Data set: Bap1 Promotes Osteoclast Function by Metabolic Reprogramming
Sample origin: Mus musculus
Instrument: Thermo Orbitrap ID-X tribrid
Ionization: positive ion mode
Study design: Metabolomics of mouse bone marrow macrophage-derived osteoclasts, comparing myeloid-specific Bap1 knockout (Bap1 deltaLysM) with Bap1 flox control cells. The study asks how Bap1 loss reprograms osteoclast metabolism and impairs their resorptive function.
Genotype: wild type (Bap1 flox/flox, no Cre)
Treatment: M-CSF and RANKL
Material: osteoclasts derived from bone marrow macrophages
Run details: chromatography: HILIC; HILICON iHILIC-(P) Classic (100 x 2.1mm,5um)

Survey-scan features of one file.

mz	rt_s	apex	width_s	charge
257.150	532	5.1e3	65	-
193.998	534	3.2e4	210	-
134.118	534	2.4e4	17	-
574.827	534	1.7e4	28	-
87.092	534	1.2e4	27	-
285.198	534	1.0e4	15	-
909.228	534	9.3e3	13	-
727.585	534	8.5e3	27	-
727.384	534	8.1e3	15	-
727.183	534	7.8e3	9	-
105.070	534	7.7e3	140	-
169.097	534	6.7e3	94	-
727.985	534	6.1e3	8	-
173.082	534	5.2e3	30	-
153.091	534	5.1e3	113	-
193.134	534	4.3e3	17	-
316.198	536	3.2e4	13	2
111.080	536	8.0e3	23	-
241.155	536	6.3e3	29	-
87.055	536	6.2e3	63	-
377.948	536	5.7e3	17	-
134.081	536	5.5e3	46	-
126.103	536	5.1e3	86	-
124.041	536	4.9e3	44	-
598.068	538	1.3e5	10	1
405.010	538	5.0e4	10	-
123.080	538	4.1e4	95	-
581.042	538	2.5e4	8	-
116.107	538	2.5e4	19	-
213.098	538	2.5e4	55	-
489.262	538	1.9e4	11	2
109.076	538	1.8e4	201	-
529.090	538	1.6e4	9	-
529.291	538	1.6e4	11	2
603.024	538	1.5e4	10	-
757.005	538	1.5e4	10	-
271.687	538	1.3e4	17	-
292.692	538	1.1e4	10	-
202.925	538	6.6e3	19	-
121.076	538	5.9e3	105	-
188.128	538	5.6e3	101	-
87.067	538	5.0e3	15	-
908.977	538	5.0e3	15	-
115.087	540	1.6e5	8	-
124.087	540	7.3e4	13	-
175.144	540	3.0e4	11	-
307.685	540	2.0e4	13	-
344.721	540	2.0e4	13	2
312.179	540	1.6e4	11	-
427.254	540	6.3e3	13	-
283.175	540	5.6e3	38	-
348.219	540	5.5e3	10	-
139.098	540	5.0e3	29	-
539.297	540	4.8e3	8	-
155.093	540	4.2e3	13	-
135.055	540	4.2e3	48	-
730.583	542	2.7e4	13	-
127.087	542	1.8e4	99	-
730.784	542	1.8e4	15	-
372.071	542	1.3e4	11	-
731.184	542	1.3e4	11	-
730.383	542	1.1e4	8	-
138.103	542	7.2e3	81	-
136.112	542	6.2e3	27	-
108.081	542	5.5e3	105	-
912.728	542	5.3e3	8	2
154.098	542	5.0e3	23	-
116.037	542	4.7e3	15	-
183.113	542	4.7e3	21	-
104.107	544	1.4e5	19	-
730.984	544	1.4e4	11	-
674.723	544	8.6e3	27	-
499.080	544	8.5e3	8	-
178.975	544	6.7e3	74	-
300.197	544	6.0e3	11	-
259.176	544	5.2e3	50	-
279.671	544	4.8e3	11	-
311.185	544	4.2e3	55	-
117.102	546	1.6e5	11	1
459.617	546	2.8e4	11	2
321.913	546	1.5e4	25	-
142.086	546	4.8e3	15	-
272.189	546	4.4e3	13	-
112.039	546	3.9e3	25	-
100.076	548	7.1e4	19	1
97.076	548	2.7e4	319	-
238.024	548	7.9e3	15	-
165.008	548	5.8e3	13	-
179.107	548	5.4e3	21	-
150.066	548	4.5e3	32	-
721.507	548	4.4e3	61	-
169.133	548	4.1e3	27	-
279.980	548	3.7e3	11	-
323.206	549	3.8e4	19	2
413.988	549	1.4e4	11	-
301.152	549	1.0e4	11	-
349.209	549	9.5e3	11	-
141.051	549	8.6e3	134	-
589.952	549	7.7e3	8	-
614.773	549	7.6e3	21	-
163.133	549	7.2e3	36	-
199.987	549	6.3e3	49	-
173.128	549	6.1e3	48	-
447.379	549	5.7e3	13	-
608.356	549	5.1e3	13	-
604.384	551	5.0e4	8	1
176.969	551	1.8e4	34	-
444.270	551	1.0e4	17	-
368.228	551	9.4e3	15	-
310.187	551	7.0e3	11	-
244.191	551	6.8e3	180	-
180.138	551	6.6e3	178	-
286.692	551	6.4e3	19	-
150.103	551	4.3e3	25	-
724.506	551	4.2e3	10	-
341.003	553	1.2e4	13	-
349.713	553	1.1e4	11	-
324.202	553	3.9e3	15	-
151.626	555	3.3e4	8	2
314.692	555	2.8e4	11	2
164.128	555	9.7e3	17	-
202.925	555	5.5e3	13	-
146.118	555	4.2e3	25	-
115.087	557	1.8e5	11	-
123.055	557	1.5e5	13	-
88.112	557	6.8e4	10	-
198.953	557	6.7e4	76	-
173.478	557	1.8e4	38	-
300.779	557	1.0e4	42	-
149.082	557	9.7e3	169	-
596.809	557	9.3e3	103	-
192.088	557	9.1e3	122	-
309.190	557	8.4e3	10	-
125.038	557	6.7e3	31	-
412.873	557	5.1e3	95	-
186.124	557	4.9e3	36	-
255.159	557	4.7e3	48	-
155.107	557	4.1e3	34	-
328.695	559	4.5e4	11	2
254.161	559	4.1e4	13	1
102.091	559	1.3e4	17	-
189.135	559	9.9e3	19	-
314.195	559	8.7e3	13	-
209.154	559	5.6e3	15	-
181.122	559	5.1e3	59	-
596.852	559	4.7e3	44	-
387.217	561	1.2e4	13	-
266.160	561	1.1e4	19	-
99.092	561	1.0e4	46	-
145.097	561	7.4e3	98	-
186.113	561	6.9e3	94	-
150.077	561	5.7e3	75	-
164.082	561	4.5e3	36	-
365.720	561	4.0e3	15	-
146.165	561	3.7e3	10	-
291.272	561	3.7e3	13	-
293.177	563	2.2e4	17	2
257.671	563	1.7e4	23	-
340.719	563	7.4e3	25	-
244.171	563	5.4e3	10	-
338.342	563	5.2e3	75	-
162.103	563	4.4e3	29	-
398.875	563	4.3e3	79	-
250.941	563	3.6e3	10	-
113.082	565	4.0e3	59	-
173.082	565	4.0e3	119	-
73.076	567	2.3e4	33	-
214.647	567	2.2e4	11	-
594.845	567	8.8e3	77	-
320.894	567	4.3e3	59	-
105.954	567	4.2e3	79	-
102.128	569	6.4e4	17	-
369.250	569	5.6e4	13	1
185.128	569	1.8e4	19	-
144.981	569	1.6e4	10	-
301.187	569	7.3e3	11	-
275.988	569	4.9e3	88	-
153.102	569	4.7e3	126	-
119.060	569	4.4e3	90	-
112.039	569	3.9e3	17	-
189.160	570	1.7e5	8	1
416.873	570	2.6e4	112	-
300.278	570	2.4e4	63	-
292.698	570	9.0e3	17	-
258.174	570	8.5e3	17	-
258.920	570	7.6e3	114	-
177.096	570	7.1e3	67	-
155.081	570	6.3e3	63	-
482.862	570	6.0e3	48	-
161.082	570	5.5e3	31	-
265.669	570	4.9e3	27	-
279.960	570	4.3e3	71	-
180.102	570	4.2e3	65	-
89.035	570	3.8e3	25	-
357.250	572	1.4e5	11	1
127.073	572	2.9e4	324	-
179.128	572	2.9e4	11	2
164.067	572	1.1e4	144	-
273.174	572	1.1e4	23	-
236.653	572	1.0e4	13	-
